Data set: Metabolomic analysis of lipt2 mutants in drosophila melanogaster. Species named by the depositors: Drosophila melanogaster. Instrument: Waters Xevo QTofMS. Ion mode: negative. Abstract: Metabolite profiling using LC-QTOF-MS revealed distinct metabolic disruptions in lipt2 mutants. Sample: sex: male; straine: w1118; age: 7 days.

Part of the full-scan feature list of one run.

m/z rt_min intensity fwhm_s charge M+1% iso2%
174.952 17.69 3.0e0 4 - - -
157.993 17.71 1.0e1 11 - - -
118.925 17.71 9.1e0 6 - - -
89.024 17.71 7.0e0 6 - - -
128.004 17.71 3.7e0 7 - - -
89.028 17.72 6.9e0 11 - - -
120.930 17.72 4.5e0 5 - - -
216.928 17.73 2.2e1 8 - - -
144.970 17.73 5.7e0 6 - - -
170.952 17.73 5.1e0 4 - - -
180.930 17.73 4.1e0 7 - - -
221.026 17.74 1.6e1 6 - - -
342.945 17.75 2.0e0 5 - - -
128.958 17.77 2.2e1 10 - - -
217.959 17.77 1.1e1 5 - - -
220.921 17.78 2.0e1 5 - - -
108.900 17.78 9.4e0 4 - - -
94.927 17.78 4.1e0 5 - - -
263.041 17.78 4.1e0 6 - - -
134.864 17.79 1.0e1 5 - - -
157.988 17.79 8.1e0 9 - - -
313.983 17.79 3.0e0 6 - - -
898.695 17.79 2.0e0 6 - - -
158.983 17.80 1.5e1 6 - - -
172.835 17.80 7.7e0 8 - - -
186.958 17.80 5.5e0 5 - - -
116.971 17.81 1.9e1 13 - - -
226.950 17.81 1.7e1 4 - - -
312.935 17.81 5.1e0 6 - - -
132.869 17.82 1.1e1 6 - - -
243.971 17.82 1.0e1 15 - - -
170.943 17.82 6.1e0 8 - - -
120.926 17.82 6.1e0 4 - - -
70.948 17.82 3.0e0 10 - - -
158.926 17.84 1.4e1 6 - - -
118.930 17.84 1.3e1 10 - - -
108.905 17.84 7.4e0 11 - - -
226.954 17.86 1.3e1 10 - - -
440.918 17.87 3.0e0 10 - - -
102.959 17.88 9.1e0 8 - - -
194.959 17.88 4.1e0 8 - - -
70.940 17.88 3.1e0 3 - - -
204.011 17.88 2.0e0 6 - - -
110.902 17.89 6.1e0 5 - - -
438.908 17.89 3.1e0 8 - - -
89.023 17.91 5.3e0 10 - - -
487.960 17.92 3.0e0 6 - - -
132.946 17.93 1.7e1 4 - - -
118.971 17.93 1.3e1 6 - - -
134.942 17.93 1.0e1 6 - - -
352.947 17.93 9.1e0 6 - - -
119.029 17.93 7.1e0 8 - - -
420.939 17.93 5.1e0 6 - - -
173.967 17.93 5.1e0 9 - - -
119.035 17.94 8.1e0 21 - - -
292.979 17.94 3.0e0 5 - - -
128.956 17.96 1.5e1 6 - - -
220.921 17.96 1.3e1 8 - - -
184.962 17.96 7.1e0 5 - - -
218.922 17.98 1.6e1 8 - - -
412.955 17.98 8.1e0 3 - - -
132.870 17.98 5.1e0 6 - - -
125.045 17.98 5.1e0 5 - - -
214.948 17.98 3.0e0 8 - - -
129.010 17.98 2.0e0 6 - - -
506.919 18.00 7.1e0 6 - - -
398.959 18.00 5.1e0 7 - - -
480.910 18.00 5.1e0 6 - - -
60.017 18.00 3.0e0 24 - - -
201.033 18.00 2.0e0 6 - - -
291.987 18.01 1.6e1 10 - - -
157.993 18.01 9.1e0 6 - - -
102.956 18.02 7.1e0 7 - - -
249.973 18.03 2.1e1 14 - - -
120.927 18.03 4.1e0 5 - - -
142.021 18.04 8.5e0 4 - - -
132.942 18.06 2.1e1 8 - - -
182.962 18.06 1.4e1 6 - - -
221.024 18.07 2.8e1 6 - - -
186.960 18.07 6.1e0 7 - - -
162.996 18.07 3.0e0 9 - - -
193.915 18.07 2.0e0 9 - - -
291.994 18.08 1.8e1 3 - - -
134.939 18.09 8.1e0 7 - - -
178.946 18.09 7.1e0 11 - - -
438.921 18.09 7.1e0 9 - - -
185.964 18.09 2.0e0 6 - - -
244.966 18.10 2.0e1 9 - - -
232.977 18.10 1.2e1 8 - - -
220.922 18.10 1.1e1 4 - - -
354.943 18.10 3.0e0 6 - - -
140.105 18.11 2.0e0 4 - - -
314.985 18.13 6.2e0 4 - - -
209.008 18.13 4.1e0 7 - - -
282.942 18.13 3.0e0 3 - - -
226.952 18.14 1.2e1 5 - - -
136.866 18.14 4.9e0 4 - - -
94.928 18.14 3.0e0 4 - - -
242.967 18.15 3.1e1 14 - - -
223.025 18.15 1.1e1 4 - - -
142.017 18.15 9.1e0 4 - - -
224.976 18.16 6.1e0 4 - - -
89.019 18.16 4.6e0 6 - - -
207.011 18.17 8.1e0 5 - - -
243.981 18.17 7.1e0 6 - - -
168.828 18.17 3.0e0 4 - - -
112.987 18.18 1.4e1 9 - - -
134.943 18.20 1.4e1 7 - - -
338.936 18.20 7.1e0 8 - - -
144.972 18.20 6.7e0 10 - - -
534.900 18.20 5.1e0 5 - - -
132.947 18.21 2.5e1 13 - - -
216.925 18.21 1.6e1 13 - - -
102.957 18.21 1.0e1 6 - - -
112.987 18.22 1.4e1 9 - - -
227.076 18.22 3.0e0 4 - - -
328.908 18.23 4.1e0 6 - - -
212.935 18.23 3.0e0 7 - - -
125.044 18.24 5.1e0 3 - - -
120.924 18.24 3.0e0 8 - - -
124.046 18.24 3.0e0 6 - - -
231.977 18.25 2.0e1 21 - - -
108.903 18.25 9.1e0 14 - - -
158.933 18.27 1.2e1 9 - - -
165.003 18.27 6.1e0 7 - - -
245.893 18.27 3.0e0 6 - - -
284.887 18.27 2.0e0 7 - - -
143.978 18.28 7.0e0 5 - - -
114.053 18.28 3.0e0 6 - - -
219.048 18.29 5.1e0 5 - - -
132.949 18.30 2.3e1 7 - - -
119.031 18.30 1.0e1 6 - - -
207.930 18.30 7.8e0 5 - - -
225.933 18.30 6.1e0 4 - - -
238.993 18.31 1.1e1 6 - - -
142.022 18.31 1.0e1 6 - - -
117.929 18.31 8.1e0 6 - - -
386.863 18.31 5.1e0 5 - - -
114.927 18.31 5.1e0 11 - - -
144.975 18.32 8.1e0 3 - - -
92.932 18.32 6.1e0 7 - - -
109.044 18.32 2.0e0 6 - - -
186.891 18.34 3.0e0 5 - - -
192.958 18.35 1.0e1 8 - - -
322.969 18.35 8.1e0 13 - - -
189.958 18.35 8.1e0 10 - - -
290.931 18.36 4.1e0 4 - - -
370.907 18.36 2.0e0 6 - - -
244.964 18.37 1.6e1 8 - - -
221.027 18.37 1.3e1 5 - - -
314.882 18.37 3.0e0 4 - - -
168.836 18.37 2.0e0 7 - - -
208.940 18.37 2.0e0 6 - - -
118.930 18.38 1.6e1 22 - - -
119.034 18.38 1.1e1 5 - - -
134.942 18.38 1.0e1 8 - - -
118.974 18.39 8.1e0 6 - - -
224.979 18.39 5.1e0 7 - - -
291.996 18.41 1.4e1 5 - - -
179.017 18.41 1.1e1 6 - - -
418.968 18.41 6.1e0 3 - - -
89.026 18.41 5.1e0 3 - - -
136.867 18.41 4.1e0 6 - - -
183.078 18.41 4.1e0 5 - - -
112.985 18.42 1.1e1 15 - - -
192.959 18.43 1.5e1 3 - - -
157.991 18.43 1.4e1 2 - - -
182.961 18.43 9.1e0 8 - - -
212.931 18.43 3.0e0 10 - - -
158.992 18.44 1.8e1 5 - - -
117.925 18.44 1.0e1 6 - - -
72.941 18.44 4.1e0 6 - - -
218.925 18.45 1.3e1 7 - - -
179.014 18.45 1.1e1 6 - - -
70.946 18.45 5.9e0 4 - - -
214.946 18.46 5.7e0 7 - - -
183.887 18.46 3.0e0 2 - - -
202.984 18.48 2.1e1 16 - - -
125.044 18.48 3.0e0 6 - - -
174.832 18.48 3.0e0 8 - - -
218.008 18.49 5.7e0 6 - - -
249.982 18.51 2.7e1 7 - - -
352.950 18.51 8.1e0 10 - - -
440.930 18.51 3.0e0 8 - - -
221.024 18.52 1.4e1 7 - - -
170.835 18.52 1.1e1 6 - - -
94.925 18.52 8.6e0 11 - - -
224.980 18.52 7.1e0 6 - - -
114.935 18.52 6.1e0 5 - - -
630.902 18.53 2.0e0 4 - - -
244.968 18.55 1.1e1 4 - - -
128.956 18.55 1.0e1 3 - - -
217.966 18.55 5.4e0 9 - - -
249.978 18.57 1.7e1 3 - - -
119.030 18.57 1.0e1 6 - - -
112.898 18.57 6.1e0 4 - - -
178.948 18.59 9.1e0 11 - - -
158.989 18.60 2.2e1 3 - - -
114.052 18.60 5.1e0 10 - - -
170.911 18.60 4.1e0 6 - - -
